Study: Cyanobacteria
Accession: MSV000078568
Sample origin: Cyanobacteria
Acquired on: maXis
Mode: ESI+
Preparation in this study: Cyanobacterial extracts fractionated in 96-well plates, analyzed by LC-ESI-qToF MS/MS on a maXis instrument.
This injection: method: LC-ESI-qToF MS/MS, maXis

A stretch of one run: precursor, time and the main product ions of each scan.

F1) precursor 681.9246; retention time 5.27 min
224.2275 <3> / 236.1325 <3> / 245.1784 <4> / 250.1911 <3> / 252.0286 <3> / 308.1421 <3> / 346.7067 <3> / 347.2141 <3> / 353.1844 <3> / 353.7045 <3> /
354.6889 <15> / 355.1902 <3> / 356.1830 <5> / 356.6789 <3> / 677.4424 <15> / 678.0590 <3> / 678.4450 <100> / 679.4492 <39>

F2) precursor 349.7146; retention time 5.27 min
144.0456 <6> / 184.0912 <5> / 224.0822 <5> / 226.1479 <6> / 231.0860 <6> / 250.1836 <6> / 251.1983 <5> / 265.1384 <7> / 289.1328 <5> / 317.6614 <8> /
322.1359 <8> / 338.7299 <6> / 342.1152 <6> / 346.7075 <31> / 347.2081 <100> / 347.7087 <50> / 348.2114 <8> / 349.7103 <14>

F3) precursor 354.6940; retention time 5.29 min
159.9906 <6> / 169.0004 <6> / 191.0336 <6> / 196.1323 <10> / 199.0568 <9> / 205.0409 <9> / 233.0419 <9> / 250.1765 <10> / 251.1703 <6> / 253.1139 <6> /
268.0843 <6> / 275.9853 <6> / 279.1975 <8> / 288.9310 <7> / 311.6743 <6> / 314.1871 <8> / 320.1818 <6> / 354.6913 <100>

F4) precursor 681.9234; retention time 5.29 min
177.9835 <3> / 267.1427 <3> / 278.2349 <4> / 288.1617 <4> / 353.6992 <4> / 354.6887 <10> / 354.7313 <4> / 355.1956 <10> / 355.6894 <4> / 465.7716 <3> /
468.4298 <3> / 476.3550 <4> / 529.1642 <3> / 637.8016 <3> / 677.4418 <16> / 677.6403 <4> / 678.4460 <100> / 679.4489 <40>

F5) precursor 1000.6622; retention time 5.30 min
250.1808 <9> / 346.7144 <17> / 347.2035 <9> / 349.7263 <11> / 606.9113 <9> / 673.4316 <100> / 673.8766 <10> / 673.9374 <72> / 674.4391 <26> / 674.9368 <16> /
675.4350 <10> / 676.4425 <26> / 677.4249 <12> / 677.4658 <19> / 678.2103 <8> / 820.8503 <9> / 959.7336 <10> / 997.5557 <9>

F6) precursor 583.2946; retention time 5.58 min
170.0782 <6> / 201.0956 <6> / 226.9543 <7> / 235.2097 <6> / 264.1586 <5> / 328.8503 <6> / 360.1226 <5> / 372.1602 <5> / 400.1744 <6> / 403.2219 <7> /
424.2099 <6> / 426.0277 <6> / 472.1106 <6> / 488.2137 <9> / 543.2656 <6> / 580.7896 <6> / 581.3660 <34> / 583.2901 <100>

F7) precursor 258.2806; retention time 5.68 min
95.0944 <6> / 109.1012 <7> / 141.0942 <8> / 155.1935 <8> / 160.9889 <8> / 161.9930 <6> / 163.1526 <7> / 178.9111 <6> / 178.9458 <6> / 184.0103 <8> /
186.1710 <7> / 190.1678 <6> / 198.9199 <6> / 215.1920 <6> / 220.2134 <8> / 240.2714 <7> / 242.1216 <6> / 258.2801 <100>

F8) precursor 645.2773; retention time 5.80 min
140.0489 <8> / 203.9933 <8> / 214.9323 <9> / 246.2267 <8> / 302.1797 <8> / 371.1648 <10> / 437.1667 <11> / 439.0830 <8> / 439.1497 <8> / 482.3586 <9> /
500.8607 <8> / 566.2617 <9> / 566.2901 <9> / 597.5966 <8> / 641.3897 <8> / 642.9936 <9> / 643.3621 <9> / 645.2723 <100>

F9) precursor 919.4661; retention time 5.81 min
173.0815 <72> / 259.1495 <65> / 265.1430 <100> / 315.0491 <82> / 375.1228 <72> / 442.1746 <80> / 474.9520 <67> / 564.1807 <65> / 567.9688 <80> / 572.2695 <73> /
583.4359 <73> / 642.7615 <67> / 677.9543 <63> / 678.9770 <68> / 693.4287 <70> / 789.9999 <87> / 843.8050 <77> / 873.9238 <68>

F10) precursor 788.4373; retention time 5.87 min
149.1324 <5> / 221.1274 <6> / 244.1451 <5> / 285.2432 <6> / 373.2672 <5> / 401.1827 <5> / 420.2231 <8> / 427.4507 <5> / 441.2963 <5> / 447.9142 <5> /
451.3410 <5> / 471.1559 <6> / 491.2575 <6> / 501.2332 <6> / 698.7902 <5> / 742.9825 <7> / 771.4766 <5> / 788.4346 <100>

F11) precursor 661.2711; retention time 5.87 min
226.9479 <7> / 359.9002 <8> / 372.9789 <7> / 395.2377 <7> / 477.3581 <9> / 481.2646 <14> / 523.2729 <14> / 525.2294 <7> / 530.8500 <8> / 541.2733 <12> /
554.2889 <37> / 554.3815 <7> / 555.2835 <16> / 582.2758 <22> / 583.2773 <9> / 599.2277 <7> / 645.2062 <8> / 661.2672 <100>

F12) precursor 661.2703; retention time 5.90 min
285.1661 <5> / 316.1915 <4> / 371.1594 <6> / 481.2542 <7> / 482.2626 <10> / 488.5288 <4> / 495.2766 <5> / 509.2499 <9> / 509.6967 <5> / 523.2717 <6> /
524.1401 <5> / 524.2769 <6> / 554.2882 <29> / 555.2953 <17> / 556.2902 <5> / 582.2806 <15> / 583.2841 <11> / 661.2667 <100>

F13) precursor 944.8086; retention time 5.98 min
226.9543 <11> / 315.0070 <13> / 408.9418 <17> / 410.9413 <18> / 412.9421 <12> / 413.9477 <15> / 444.9255 <14> / 446.9199 <15> / 448.9205 <18> / 480.8979 <46> /
481.9042 <13> / 482.8960 <95> / 483.9021 <26> / 484.8916 <100> / 485.8998 <33> / 486.8900 <25> / 488.8823 <11> / 942.3705 <16>

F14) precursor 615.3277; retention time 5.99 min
142.0558 <7> / 155.0623 <6> / 157.0826 <8> / 269.1346 <11> / 311.2703 <8> / 452.7207 <7> / 478.2503 <7> / 481.9221 <6> / 503.8276 <6> / 566.2461 <9> /
583.2826 <6> / 592.7611 <6> / 595.3600 <6> / 602.7704 <6> / 612.3643 <17> / 613.2575 <8> / 613.3476 <11> / 615.3278 <100>

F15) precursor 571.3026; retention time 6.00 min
117.0940 <8> / 125.0689 <10> / 226.9510 <8> / 259.1113 <8> / 269.1509 <9> / 281.0372 <11> / 289.6909 <9> / 299.7115 <8> / 342.0274 <8> / 371.1479 <8> /
379.0614 <9> / 460.9135 <8> / 467.3450 <9> / 479.2214 <8> / 493.2382 <11> / 518.8408 <8> / 551.3167 <10> / 571.2981 <100>

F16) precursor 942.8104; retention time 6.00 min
187.0059 <7> / 201.0310 <8> / 315.0107 <9> / 351.0045 <8> / 386.9646 <10> / 408.9472 <17> / 410.9485 <10> / 444.9226 <16> / 445.9226 <9> / 446.9234 <9> /
448.9197 <9> / 480.9006 <55> / 482.8979 <100> / 483.8954 <12> / 484.8945 <91> / 485.8834 <9> / 486.8948 <23> / 488.8958 <9>

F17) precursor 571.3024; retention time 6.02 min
118.9773 <3> / 169.0858 <3> / 178.1189 <3> / 185.0838 <6> / 199.0970 <3> / 199.1672 <3> / 247.1991 <3> / 267.1498 <3> / 267.2051 <3> / 357.2095 <3> /
448.1671 <3> / 462.9880 <3> / 551.3025 <4> / 552.3077 <3> / 560.2877 <3> / 568.3474 <5> / 569.3194 <5> / 571.3008 <100>

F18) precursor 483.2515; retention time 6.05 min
155.0672 <8> / 160.0812 <9> / 171.0584 <10> / 173.0974 <8> / 189.0553 <8> / 220.0040 <10> / 221.1479 <9> / 276.1208 <9> / 311.2737 <10> / 334.2176 <9> /
367.2662 <9> / 391.1922 <8> / 438.8206 <11> / 441.3006 <9> / 446.3151 <10> / 468.7485 <9> / 481.2600 <23> / 483.2470 <100>

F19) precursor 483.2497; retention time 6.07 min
81.0344 <6> / 109.0989 <7> / 128.9560 <7> / 175.1169 <7> / 178.1216 <7> / 185.0866 <9> / 243.1212 <6> / 291.2343 <6> / 293.1793 <6> / 308.0378 <6> /
346.7031 <9> / 401.7094 <8> / 402.1803 <7> / 420.2234 <6> / 469.2574 <7> / 481.2693 <18> / 481.3849 <7> / 483.2476 <100>

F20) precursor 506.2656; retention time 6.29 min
133.0906 <3> / 140.1032 <3> / 147.0809 <3> / 164.1098 <8> / 166.0843 <4> / 177.1124 <2> / 192.1004 <7> / 358.6518 <3> / 360.2090 <2> / 377.6793 <2> /
399.2599 <3> / 402.9748 <3> / 433.2311 <3> / 434.2490 <5> / 436.2287 <2> / 439.1877 <3> / 483.2380 <5> / 506.2641 <100>

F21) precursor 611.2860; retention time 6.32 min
174.9562 <12> / 348.9002 <12> / 366.7744 <10> / 429.2097 <9> / 479.8793 <10> / 495.2384 <11> / 496.2488 <10> / 497.2419 <14> / 507.2372 <10> / 509.2114 <27> /
509.2627 <14> / 524.2532 <11> / 535.6944 <9> / 567.2635 <9> / 596.2585 <19> / 603.7869 <10> / 608.3141 <10> / 611.2832 <100>

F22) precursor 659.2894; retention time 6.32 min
142.0890 <11> / 247.0510 <12> / 335.2590 <11> / 365.2843 <30> / 366.2825 <11> / 378.2440 <11> / 447.2406 <11> / 483.0410 <11> / 493.2578 <14> / 513.7756 <11> /
550.3076 <14> / 580.3036 <22> / 581.2980 <11> / 585.2596 <12> / 617.2957 <11> / 643.7563 <11> / 657.3555 <21> / 659.2897 <100>

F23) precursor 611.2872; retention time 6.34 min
241.1316 <4> / 252.1835 <4> / 269.1571 <6> / 283.2265 <5> / 300.9010 <4> / 435.2089 <4> / 495.2402 <9> / 497.2579 <5> / 510.2336 <5> / 537.2527 <7> /
567.2593 <8> / 568.2520 <8> / 569.2501 <5> / 583.2531 <6> / 583.2949 <5> / 596.2556 <12> / 597.2599 <7> / 611.2838 <100>

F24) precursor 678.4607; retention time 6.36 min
140.0584 <4> / 183.0531 <4> / 209.0442 <6> / 281.1103 <4> / 427.2670 <7> / 430.1500 <4> / 449.3388 <5> / 453.2582 <4> / 496.3898 <4> / 568.3104 <5> /
575.5832 <7> / 583.2916 <5> / 613.6563 <5> / 661.4436 <5> / 675.4550 <4> / 675.4926 <5> / 676.2921 <6> / 678.4560 <100>

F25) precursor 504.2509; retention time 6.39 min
164.1049 <15> / 171.1052 <18> / 177.1216 <19> / 243.9462 <15> / 290.9421 <15> / 309.1915 <16> / 335.2554 <16> / 350.8994 <15> / 359.2060 <20> / 360.2327 <16> /
373.1059 <18> / 381.1903 <15> / 421.2209 <23> / 432.2001 <15> / 464.1621 <16> / 485.3431 <48> / 502.3802 <17> / 504.2510 <100>

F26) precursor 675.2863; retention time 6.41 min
168.1813 <3> / 353.0577 <3> / 387.2635 <3> / 394.3004 <3> / 396.2179 <3> / 401.9357 <3> / 427.2714 <5> / 523.2651 <5> / 568.3115 <6> / 569.3038 <3> /
570.8854 <3> / 580.1192 <3> / 596.3007 <7> / 597.3077 <4> / 601.8325 <3> / 645.6717 <3> / 671.4119 <4> / 675.2872 <100>

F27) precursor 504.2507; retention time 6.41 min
127.0330 <5> / 133.0872 <4> / 140.0514 <3> / 177.1189 <4> / 199.0970 <7> / 214.1279 <4> / 221.1331 <4> / 221.1568 <3> / 243.1201 <6> / 359.2073 <7> /
363.2041 <3> / 421.2174 <5> / 439.4672 <4> / 444.2195 <3> / 485.3506 <7> / 486.3589 <4> / 502.3695 <3> / 504.2491 <100>

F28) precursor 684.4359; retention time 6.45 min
140.0490 <23> / 186.0979 <19> / 189.0854 <25> / 220.9408 <20> / 251.1797 <19> / 252.2090 <20> / 337.2005 <19> / 338.1075 <21> / 371.1938 <20> / 401.2945 <23> /
429.1752 <34> / 496.3237 <23> / 507.2372 <19> / 523.3611 <23> / 545.3558 <21> / 548.8752 <22> / 609.2521 <20> / 684.4391 <100>

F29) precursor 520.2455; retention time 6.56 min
170.0835 <1> / 187.9431 <1> / 229.1358 <1> / 253.0471 <1> / 272.0874 <1> / 318.9611 <1> / 346.1693 <1> / 385.1862 <1> / 406.4217 <1> / 446.1169 <1> /
467.1337 <1> / 481.1949 <1> / 500.2640 <1> / 503.3045 <1> / 517.2067 <2> / 517.3795 <2> / 518.3054 <1> / 520.2437 <100>

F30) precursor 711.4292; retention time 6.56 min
132.9872 <7> / 158.9650 <7> / 205.1633 <8> / 281.1770 <8> / 283.2131 <7> / 301.1807 <6> / 313.2817 <7> / 323.2193 <9> / 331.1753 <7> / 355.2784 <7> /
377.1337 <6> / 435.2089 <6> / 574.2231 <6> / 597.8252 <6> / 604.5839 <8> / 683.4026 <7> / 697.7959 <7> / 711.4246 <100>

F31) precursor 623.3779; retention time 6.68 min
142.0840 <5> / 159.9626 <5> / 182.0500 <5> / 193.0494 <5> / 226.9526 <5> / 349.1191 <6> / 512.2407 <5> / 553.2848 <6> / 567.2381 <6> / 572.2357 <9> /
581.3095 <6> / 584.3442 <5> / 618.7304 <5> / 620.4130 <11> / 620.7758 <5> / 620.9057 <15> / 621.3034 <5> / 623.3748 <100>

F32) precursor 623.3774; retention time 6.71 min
131.0321 <4> / 135.0030 <6> / 201.1662 <7> / 239.2377 <6> / 271.1570 <6> / 292.9073 <5> / 316.1769 <4> / 361.3097 <4> / 369.0684 <7> / 422.1711 <5> /
529.1178 <4> / 543.7808 <6> / 548.3326 <4> / 554.1890 <6> / 581.3271 <5> / 610.0919 <7> / 620.4131 <8> / 623.3747 <100>

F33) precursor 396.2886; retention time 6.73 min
121.0639 <10> / 137.0970 <7> / 140.0537 <13> / 201.1184 <9> / 207.0921 <8> / 231.0832 <7> / 263.0957 <6> / 265.1140 <7> / 315.1764 <7> / 327.9346 <7> /
347.8897 <7> / 365.1448 <8> / 374.1445 <7> / 394.1421 <7> / 394.2209 <7> / 394.2614 <9> / 394.3278 <9> / 396.2870 <100>

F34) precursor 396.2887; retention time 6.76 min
87.8904 <6> / 170.0603 <7> / 230.8928 <7> / 263.1305 <6> / 267.1629 <6> / 301.1638 <8> / 305.1211 <9> / 312.2227 <5> / 336.8645 <8> / 380.6518 <6> /
393.2064 <5> / 394.2091 <6> / 394.7313 <6> / 396.2856 <100>

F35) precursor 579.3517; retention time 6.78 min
150.0940 <5> / 158.9651 <4> / 205.1435 <5> / 215.1134 <4> / 229.1334 <7> / 294.1385 <5> / 313.1799 <4> / 395.2652 <4> / 433.2021 <4> / 437.2379 <6> /
447.1018 <4> / 452.2677 <5> / 467.8829 <5> / 507.5512 <4> / 515.4304 <10> / 541.2772 <6> / 554.2484 <6> / 579.3491 <100>

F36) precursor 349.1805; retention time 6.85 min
140.9643 <9> / 158.1130 <8> / 179.0657 <8> / 194.1212 <8> / 216.0601 <7> / 221.0916 <7> / 239.1086 <7> / 251.1985 <7> / 270.3188 <8> / 271.2084 <7> /
281.9319 <10> / 289.1354 <8> / 292.1620 <9> / 311.8638 <8> / 333.2794 <12> / 346.7288 <8> / 347.1810 <8> / 349.1775 <100>

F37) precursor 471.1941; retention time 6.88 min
125.1334 <8> / 134.1096 <8> / 140.0538 <33> / 200.9433 <8> / 234.0089 <7> / 280.1401 <8> / 289.1184 <8> / 358.6628 <7> / 398.6553 <8> / 452.1972 <35> /
452.2816 <7> / 452.7032 <35> / 453.0761 <8> / 453.2067 <16> / 454.2068 <11> / 467.9641 <10> / 468.5386 <8> / 471.1980 <100>

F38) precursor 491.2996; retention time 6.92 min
140.0514 <6> / 169.0522 <6> / 190.0885 <6> / 206.8546 <6> / 286.9806 <6> / 288.9198 <6> / 319.8828 <7> / 331.1794 <6> / 354.8926 <7> / 356.9089 <6> /
400.8244 <6> / 419.7544 <7> / 437.2380 <7> / 441.1545 <8> / 466.1841 <6> / 471.1948 <8> / 489.2136 <13> / 491.2964 <100>

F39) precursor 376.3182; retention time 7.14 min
90.9769 <8> / 133.0813 <8> / 135.0077 <9> / 153.0194 <7> / 209.1133 <9> / 275.9453 <8> / 301.3258 <7> / 308.9219 <9> / 311.1190 <7> / 323.8601 <7> /
328.2192 <7> / 349.6667 <8> / 356.1531 <8> / 368.0789 <7> / 374.1520 <11> / 374.2483 <12> / 374.3003 <9> / 376.3167 <100>

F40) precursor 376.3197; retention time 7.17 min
133.9852 <5> / 215.9168 <5> / 231.2133 <5> / 241.1441 <5> / 244.0953 <5> / 301.9412 <4> / 310.3262 <5> / 323.1442 <5> / 326.1421 <5> / 329.1579 <4> /
336.1468 <5> / 338.1696 <4> / 340.2002 <5> / 344.6750 <6> / 348.6882 <5> / 349.1604 <6> / 356.3131 <4> / 376.3203 <100>

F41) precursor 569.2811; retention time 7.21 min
137.1298 <11> / 174.0257 <10> / 279.1454 <9> / 355.2303 <11> / 362.9390 <8> / 371.1022 <8> / 423.2104 <15> / 433.2107 <8> / 434.9066 <13> / 469.2490 <10> /
479.2304 <8> / 480.2548 <9> / 496.2552 <9> / 497.2779 <9> / 509.3279 <8> / 548.1998 <8> / 567.2963 <39> / 569.2774 <100>

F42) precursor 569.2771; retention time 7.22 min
395.2237 <4> / 409.2054 <4> / 423.2171 <19> / 424.2206 <4> / 425.2345 <5> / 437.2480 <3> / 438.2338 <5> / 467.2090 <7> / 481.2279 <10> / 482.5250 <3> /
494.2596 <4> / 496.2460 <8> / 497.2394 <5> / 509.2554 <4> / 541.2814 <7> / 542.2807 <4> / 567.2967 <4> / 569.2759 <100>

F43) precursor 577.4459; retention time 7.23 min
229.1316 <21> / 282.0991 <13> / 421.2354 <94> / 422.2393 <29> / 436.2646 <19> / 465.2231 <16> / 476.2580 <24> / 479.2492 <29> / 493.2608 <46> / 494.2660 <61> /
507.2698 <21> / 508.2826 <28> / 524.2391 <20> / 551.1950 <13> / 553.2801 <100> / 554.2803 <18> / 566.2763 <16> / 575.3940 <16>

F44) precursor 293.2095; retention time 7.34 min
121.0266 <6> / 144.9980 <5> / 145.0627 <7> / 158.9670 <7> / 160.1338 <14> / 209.0932 <5> / 212.9760 <6> / 231.1194 <7> / 237.1461 <6> / 246.1269 <6> /
247.1239 <6> / 252.1172 <8> / 273.2110 <6> / 277.2210 <6> / 279.1463 <7> / 291.1380 <7> / 291.1983 <8> / 293.2084 <100>

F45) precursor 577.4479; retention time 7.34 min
121.1055 <31> / 125.1000 <29> / 309.2473 <52> / 326.2463 <29> / 403.2223 <31> / 414.3401 <27> / 436.2704 <49> / 465.2449 <34> / 479.2409 <53> / 493.2487 <29> /
494.2696 <90> / 508.2853 <29> / 513.2206 <32> / 526.5164 <30> / 531.3545 <31> / 553.2766 <100> / 559.4323 <94> / 560.4451 <42>

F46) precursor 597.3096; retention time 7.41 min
303.1427 <2> / 395.2205 <2> / 451.2491 <8> / 452.2521 <2> / 453.2316 <3> / 467.2405 <2> / 468.2486 <2> / 481.2577 <2> / 506.2679 <3> / 509.2521 <5> /
510.2623 <2> / 524.2817 <5> / 540.2607 <2> / 541.2817 <7> / 542.2801 <3> / 569.2631 <2> / 595.3782 <5> / 597.3073 <100>

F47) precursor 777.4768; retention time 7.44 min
121.0596 <6> / 158.9702 <10> / 286.2696 <7> / 315.2862 <6> / 347.2296 <7> / 437.9000 <6> / 509.2730 <38> / 510.2759 <10> / 527.2890 <10> / 559.5157 <6> /
562.9813 <7> / 627.2952 <7> / 635.0103 <6> / 642.6362 <6> / 653.3259 <7> / 674.8044 <6> / 775.4641 <9> / 777.4773 <100>

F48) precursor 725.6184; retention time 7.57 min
133.0928 <7> / 203.1498 <6> / 213.1560 <6> / 226.9461 <6> / 244.9261 <6> / 252.1993 <6> / 283.3537 <6> / 295.1870 <7> / 321.8288 <7> / 368.9728 <6> /
374.3042 <100> / 375.3005 <25> / 376.3123 <7> / 419.1830 <6> / 434.3124 <9> / 440.3056 <7> / 513.1392 <7> / 723.5430 <6>

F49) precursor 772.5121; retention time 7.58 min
109.0998 <22> / 114.9586 <27> / 243.0887 <23> / 251.1993 <36> / 292.1992 <27> / 309.2401 <26> / 374.3040 <48> / 422.2977 <100> / 423.3098 <30> / 433.1477 <28> /
479.3296 <24> / 509.2753 <68> / 575.4360 <40> / 576.4285 <33> / 585.3361 <23> / 593.4396 <35> / 649.3932 <26> / 769.3617 <29>

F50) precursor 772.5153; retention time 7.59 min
155.1026 <23> / 226.9518 <30> / 233.1872 <23> / 243.0854 <38> / 325.2391 <30> / 385.8993 <23> / 413.2586 <20> / 421.2307 <21> / 422.3018 <55> / 430.9094 <23> /
431.1490 <21> / 461.2415 <21> / 498.8949 <27> / 509.2638 <100> / 510.2799 <21> / 575.4321 <26> / 576.4418 <26> / 593.4324 <22>

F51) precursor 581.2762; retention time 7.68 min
408.2233 <4> / 423.2174 <4> / 435.2139 <5> / 436.2242 <2> / 465.2310 <4> / 480.2517 <8> / 481.2438 <2> / 490.2379 <3> / 496.2392 <3> / 508.2467 <5> /
509.2458 <4> / 510.2545 <3> / 553.2803 <5> / 554.2792 <6> / 555.2599 <10> / 579.3428 <4> / 579.4193 <3> / 581.2782 <100>

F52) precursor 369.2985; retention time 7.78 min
205.1291 <8> / 243.0578 <6> / 268.2633 <7> / 276.1207 <9> / 289.1658 <7> / 299.2049 <8> / 309.0514 <7> / 322.9690 <7> / 325.9265 <6> / 328.0715 <6> /
333.2867 <7> / 349.1269 <6> / 350.8508 <6> / 353.1173 <7> / 366.9611 <8> / 367.1924 <9> / 367.2374 <15> / 369.2974 <100>

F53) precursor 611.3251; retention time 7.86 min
107.0855 <6> / 200.9463 <5> / 265.9702 <5> / 323.0872 <5> / 451.2622 <12> / 479.2386 <5> / 492.2087 <5> / 500.3756 <5> / 509.2596 <8> / 524.2838 <7> /
527.2520 <7> / 535.2370 <5> / 536.2452 <9> / 555.2885 <7> / 556.2967 <10> / 583.2913 <18> / 584.2943 <10> / 611.3242 <100>

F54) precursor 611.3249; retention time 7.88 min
177.0897 <2> / 437.2231 <3> / 450.2361 <2> / 451.2463 <3> / 452.2576 <2> / 495.2288 <2> / 506.2648 <2> / 523.2628 <5> / 524.2747 <8> / 537.2883 <3> /
554.2971 <2> / 555.2918 <4> / 583.2902 <5> / 591.7193 <2> / 608.4034 <2> / 609.2728 <2> / 609.4263 <2> / 611.3231 <100>

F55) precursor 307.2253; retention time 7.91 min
68.0344 <8> / 109.1028 <7> / 246.8859 <5> / 259.2449 <7> / 267.9470 <6> / 305.1036 <7> / 305.1571 <31> / 305.2474 <8> / 307.2244 <100>

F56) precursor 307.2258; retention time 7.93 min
109.1071 <2> / 158.9650 <2> / 198.8610 <1> / 259.2425 <1> / 269.1539 <2> / 269.2747 <1> / 272.8792 <2> / 273.2804 <1> / 274.1464 <2> / 276.0180 <1> /
283.1662 <1> / 285.2397 <1> / 290.9045 <1> / 291.2576 <1> / 305.1581 <22> / 305.2103 <2> / 305.2403 <3> / 307.2252 <100>

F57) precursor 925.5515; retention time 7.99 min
152.9750 <10> / 158.9624 <10> / 216.9326 <9> / 226.9498 <12> / 243.0049 <9> / 325.2404 <9> / 328.9695 <9> / 407.0075 <11> / 411.9450 <8> / 486.9457 <9> /
527.2698 <9> / 553.1539 <11> / 674.8445 <9> / 807.7527 <8> / 922.0117 <100> / 923.0118 <22> / 924.0124 <11> / 925.5446 <27>

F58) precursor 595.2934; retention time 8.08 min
131.0002 <4> / 288.9201 <4> / 435.2131 <6> / 436.3349 <4> / 444.7606 <4> / 477.2667 <4> / 480.2479 <4> / 493.2672 <6> / 499.8680 <5> / 508.2465 <10> /
521.2531 <4> / 525.2823 <4> / 567.2614 <8> / 567.2979 <14> / 568.3026 <8> / 568.4623 <5> / 577.4423 <4> / 595.2911 <100>

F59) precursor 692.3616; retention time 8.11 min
105.0726 <10> / 117.0918 <9> / 120.9916 <13> / 155.0871 <9> / 175.9976 <11> / 176.0662 <12> / 205.1178 <10> / 220.9259 <9> / 264.1362 <12> / 329.2370 <8> /
361.1586 <9> / 408.3098 <9> / 420.8667 <9> / 501.2262 <9> / 538.3647 <10> / 653.2439 <9> / 690.1573 <10> / 692.3570 <100>

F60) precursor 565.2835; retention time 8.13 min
96.9294 <8> / 164.9421 <12> / 200.1231 <10> / 212.0794 <8> / 235.1305 <9> / 239.1362 <9> / 281.0602 <10> / 285.1456 <9> / 303.7386 <8> / 421.2529 <10> /
433.2296 <10> / 460.2395 <11> / 492.2469 <22> / 493.2545 <19> / 537.2613 <10> / 550.4659 <9> / 562.4800 <11> / 565.2811 <100>

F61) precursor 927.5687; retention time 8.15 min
140.0560 <10> / 155.0151 <8> / 226.9509 <18> / 229.1449 <9> / 231.0741 <11> / 300.9667 <8> / 481.3408 <13> / 597.2708 <8> / 694.6243 <8> / 733.7186 <8> /
792.8332 <8> / 795.1998 <8> / 852.1102 <9> / 870.3387 <9> / 923.0112 <18> / 924.0072 <11> / 925.5405 <12> / 927.5668 <100>

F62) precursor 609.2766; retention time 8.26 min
460.2162 <6> / 461.2025 <7> / 477.2360 <9> / 485.2337 <16> / 503.2388 <8> / 515.2421 <8> / 521.2323 <8> / 522.2551 <7> / 531.2319 <9> / 531.2758 <8> /
532.2406 <9> / 549.2521 <10> / 550.2539 <10> / 559.2330 <16> / 591.2545 <15> / 591.3159 <6> / 607.2556 <6> / 609.2697 <100>

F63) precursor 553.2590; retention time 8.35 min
146.9843 <6> / 186.9920 <6> / 189.1154 <6> / 226.9531 <12> / 312.8450 <8> / 368.1552 <6> / 408.0884 <6> / 419.1799 <9> / 487.1304 <6> / 487.6532 <6> /
497.0551 <7> / 510.0104 <8> / 515.1611 <6> / 550.6434 <6> / 551.2174 <6> / 551.3542 <39> / 551.4516 <6> / 553.2565 <100>

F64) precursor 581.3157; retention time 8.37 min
150.0922 <9> / 197.0771 <5> / 199.8444 <6> / 269.1701 <6> / 313.2639 <5> / 325.2430 <16> / 407.2363 <6> / 421.2361 <10> / 425.8840 <5> / 470.8703 <5> /
496.0482 <5> / 508.2832 <13> / 546.3036 <6> / 561.4548 <15> / 562.4545 <6> / 579.3356 <12> / 579.4507 <40> / 581.3096 <100>

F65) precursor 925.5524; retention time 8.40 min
284.1047 <4> / 325.1867 <5> / 347.1104 <4> / 472.9169 <5> / 562.4504 <4> / 580.4687 <5> / 629.2499 <4> / 657.3342 <4> / 671.3264 <13> / 672.3322 <5> /
673.3515 <4> / 677.9764 <9> / 764.5078 <8> / 789.9808 <4> / 922.0157 <32> / 923.0153 <10> / 924.0007 <7> / 925.5469 <100>

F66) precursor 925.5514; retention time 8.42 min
216.1329 <7> / 226.9504 <7> / 282.0985 <8> / 301.1113 <8> / 311.2977 <7> / 339.2386 <8> / 375.2341 <7> / 389.8424 <7> / 414.1451 <7> / 585.7738 <7> /
671.3150 <14> / 672.3284 <10> / 764.5258 <9> / 920.7010 <8> / 921.9992 <68> / 923.0018 <8> / 924.0141 <10> / 925.5478 <100>

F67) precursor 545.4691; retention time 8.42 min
116.1083 <16> / 122.1017 <6> / 131.1254 <8> / 166.1557 <6> / 191.1790 <6> / 224.1230 <9> / 235.1782 <14> / 255.0962 <6> / 301.1700 <6> / 324.3288 <11> /
338.3815 <11> / 360.8744 <7> / 420.1489 <6> / 474.9904 <7> / 528.3439 <7> / 529.3600 <6> / 543.3952 <7> / 545.4641 <100>

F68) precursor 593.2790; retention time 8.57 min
407.2303 <2> / 447.2157 <2> / 448.2178 <1> / 460.2298 <4> / 461.2308 <3> / 462.2341 <1> / 465.2325 <1> / 505.2204 <2> / 506.2245 <2> / 533.2549 <9> /
534.2569 <6> / 535.2620 <1> / 539.2606 <1> / 564.2432 <1> / 567.2936 <2> / 591.2740 <1> / 591.3995 <2> / 593.2762 <100>

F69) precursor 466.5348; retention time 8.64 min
139.9287 <5> / 167.1039 <6> / 224.7971 <6> / 244.2848 <5> / 311.2909 <8> / 323.1869 <6> / 402.3366 <5> / 422.2283 <7> / 425.6951 <6> / 433.6904 <5> /
451.7170 <5> / 454.2076 <5> / 460.9170 <8> / 463.2839 <9> / 463.7832 <13> / 464.0286 <5> / 464.3030 <8> / 466.5333 <100>

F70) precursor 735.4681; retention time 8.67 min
115.0376 <5> / 185.8642 <6> / 226.9529 <10> / 233.1867 <6> / 253.0533 <7> / 265.1817 <6> / 268.1907 <6> / 284.2320 <8> / 313.2709 <6> / 353.2292 <6> /
467.2523 <12> / 468.2664 <12> / 509.2751 <16> / 510.3431 <7> / 574.4231 <9> / 689.2209 <6> / 733.5615 <6> / 735.4632 <100>

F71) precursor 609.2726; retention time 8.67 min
396.2346 <7> / 435.2170 <12> / 450.2402 <8> / 463.2111 <17> / 464.2238 <9> / 477.2318 <27> / 478.2311 <10> / 479.2359 <10> / 521.2272 <10> / 533.2532 <11> /
536.2565 <10> / 550.2539 <62> / 551.2615 <19> / 552.2537 <11> / 565.2842 <8> / 606.4463 <7> / 607.3544 <7> / 609.2697 <100>

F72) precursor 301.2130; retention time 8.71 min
95.0846 <7> / 123.1199 <9> / 150.1304 <6> / 157.0435 <8> / 171.1076 <6> / 201.0786 <7> / 212.8596 <8> / 237.9096 <8> / 239.2345 <7> / 240.2378 <12> /
241.1871 <8> / 257.0901 <10> / 257.2487 <15> / 258.2549 <24> / 276.2593 <9> / 299.2287 <11> / 299.2845 <8> / 301.2133 <100>

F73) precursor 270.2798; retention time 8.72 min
141.0870 <7> / 147.1193 <6> / 221.1505 <6> / 244.8637 <6> / 247.1393 <6> / 270.2787 <100>

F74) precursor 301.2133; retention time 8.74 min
97.0705 <4> / 104.0773 <4> / 139.1154 <4> / 144.9955 <4> / 172.1010 <4> / 190.9398 <3> / 194.7844 <4> / 199.1670 <4> / 240.2416 <5> / 256.9689 <3> /
257.2470 <12> / 258.2515 <32> / 259.2553 <7> / 276.2660 <3> / 283.1646 <4> / 299.1433 <4> / 299.2770 <3> / 301.2116 <100>
